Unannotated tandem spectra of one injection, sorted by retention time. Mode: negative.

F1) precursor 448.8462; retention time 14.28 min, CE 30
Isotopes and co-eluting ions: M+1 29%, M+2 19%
m/z|intensité
412.825|1.000

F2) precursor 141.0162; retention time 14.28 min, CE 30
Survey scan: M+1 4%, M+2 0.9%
m/z|intensité
59.013|1.000
52.045|0.063
113.019|0.062
107.138|0.059

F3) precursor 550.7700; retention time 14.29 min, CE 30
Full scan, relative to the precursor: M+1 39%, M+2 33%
m/z|intensité
550.770|1.000
532.759|0.537
274.881|0.114
508.814|0.018

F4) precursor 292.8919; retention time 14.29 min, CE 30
m/z|intensité
274.881|1.000
292.892|0.242
232.925|0.160

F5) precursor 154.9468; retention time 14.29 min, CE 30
m/z|intensité
59.013|1.000
154.947|0.354
136.936|0.041

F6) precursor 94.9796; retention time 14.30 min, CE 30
m/z|intensité
76.969|1.000
94.980|0.260

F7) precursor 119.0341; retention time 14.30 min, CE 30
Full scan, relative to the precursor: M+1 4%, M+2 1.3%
m/z|intensité
97.015|1.000
70.016|0.978
98.015|0.977
71.092|0.944
95.064|0.920
93.062|0.896

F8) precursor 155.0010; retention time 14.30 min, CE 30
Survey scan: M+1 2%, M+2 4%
m/z|intensité
59.013|1.000
136.936|0.050

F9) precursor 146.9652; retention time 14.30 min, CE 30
m/z|intensité
61.987|1.000
146.965|0.037
81.902|0.033
86.966|0.031

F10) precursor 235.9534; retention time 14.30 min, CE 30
m/z|intensité
61.987|1.000
217.909|0.050

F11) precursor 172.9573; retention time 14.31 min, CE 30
m/z|intensité
154.947|1.000
172.957|0.133

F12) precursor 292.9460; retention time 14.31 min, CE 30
m/z|intensité
274.881|1.000
232.925|0.160

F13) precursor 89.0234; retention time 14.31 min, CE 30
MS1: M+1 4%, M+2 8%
m/z|intensité
89.023|1.000
71.013|0.029
87.008|0.016

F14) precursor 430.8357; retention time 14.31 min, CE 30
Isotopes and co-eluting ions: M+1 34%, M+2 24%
m/z|intensité
412.825|1.000

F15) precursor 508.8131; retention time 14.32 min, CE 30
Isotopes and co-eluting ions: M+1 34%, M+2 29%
m/z|intensité
508.813|1.000
490.802|0.394
412.824|0.051

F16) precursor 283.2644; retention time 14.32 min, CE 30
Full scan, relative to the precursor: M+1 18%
m/z|intensité
283.264|1.000
282.952|0.006

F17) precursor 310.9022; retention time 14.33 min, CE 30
m/z|intensité
274.881|1.000
292.892|0.574

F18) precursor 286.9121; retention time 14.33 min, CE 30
m/z|intensité
232.925|1.000

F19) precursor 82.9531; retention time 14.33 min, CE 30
m/z|intensité
82.953|1.000
66.958|0.036

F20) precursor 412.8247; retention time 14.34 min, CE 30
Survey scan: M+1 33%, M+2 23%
m/z|intensité
412.825|1.000
82.953|0.019

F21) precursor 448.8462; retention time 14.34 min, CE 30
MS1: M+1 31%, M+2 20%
m/z|intensité
412.825|1.000

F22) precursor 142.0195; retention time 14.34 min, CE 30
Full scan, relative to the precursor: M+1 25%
m/z|intensité
59.013|1.000
60.016|0.748
119.946|0.136

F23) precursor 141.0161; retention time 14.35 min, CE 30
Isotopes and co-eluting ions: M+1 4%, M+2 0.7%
m/z|intensité
59.013|1.000
113.121|0.077
116.056|0.074
138.154|0.073
63.032|0.072
51.076|0.065
131.106|0.063

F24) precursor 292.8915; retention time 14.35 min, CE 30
m/z|intensité
274.881|1.000
292.892|0.265
232.925|0.159

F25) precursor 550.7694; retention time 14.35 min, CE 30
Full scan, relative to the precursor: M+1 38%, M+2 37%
m/z|intensité
550.770|1.000
532.759|0.479
274.882|0.117
226.901|0.040
508.815|0.021
91.103|0.016
525.014|0.015
460.030|0.015
172.968|0.015
295.269|0.015

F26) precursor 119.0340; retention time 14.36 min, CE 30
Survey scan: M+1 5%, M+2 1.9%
m/z|intensité
110.884|1.000
56.923|0.984
68.063|0.938
103.947|0.937

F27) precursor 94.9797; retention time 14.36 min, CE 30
m/z|intensité
76.969|1.000
94.980|0.255

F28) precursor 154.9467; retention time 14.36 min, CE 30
m/z|intensité
59.013|1.000
154.947|0.418
136.936|0.046

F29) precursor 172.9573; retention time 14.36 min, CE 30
m/z|intensité
154.947|1.000
172.957|0.136

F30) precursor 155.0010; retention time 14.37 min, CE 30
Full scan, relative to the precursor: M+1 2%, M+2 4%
m/z|intensité
59.013|1.000
136.936|0.043

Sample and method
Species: Mus musculus
Acquired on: Thermo Q Exactive HF-X Orbitrap
Study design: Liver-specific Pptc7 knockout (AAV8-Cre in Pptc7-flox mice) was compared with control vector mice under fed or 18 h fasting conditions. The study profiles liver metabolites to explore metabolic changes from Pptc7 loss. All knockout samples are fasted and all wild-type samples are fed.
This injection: treatment: fed (control); extract: acetonitrile/methanol/water 4/4/2; method: HILIC negative mode; genotype: wild type; material: Liver
Data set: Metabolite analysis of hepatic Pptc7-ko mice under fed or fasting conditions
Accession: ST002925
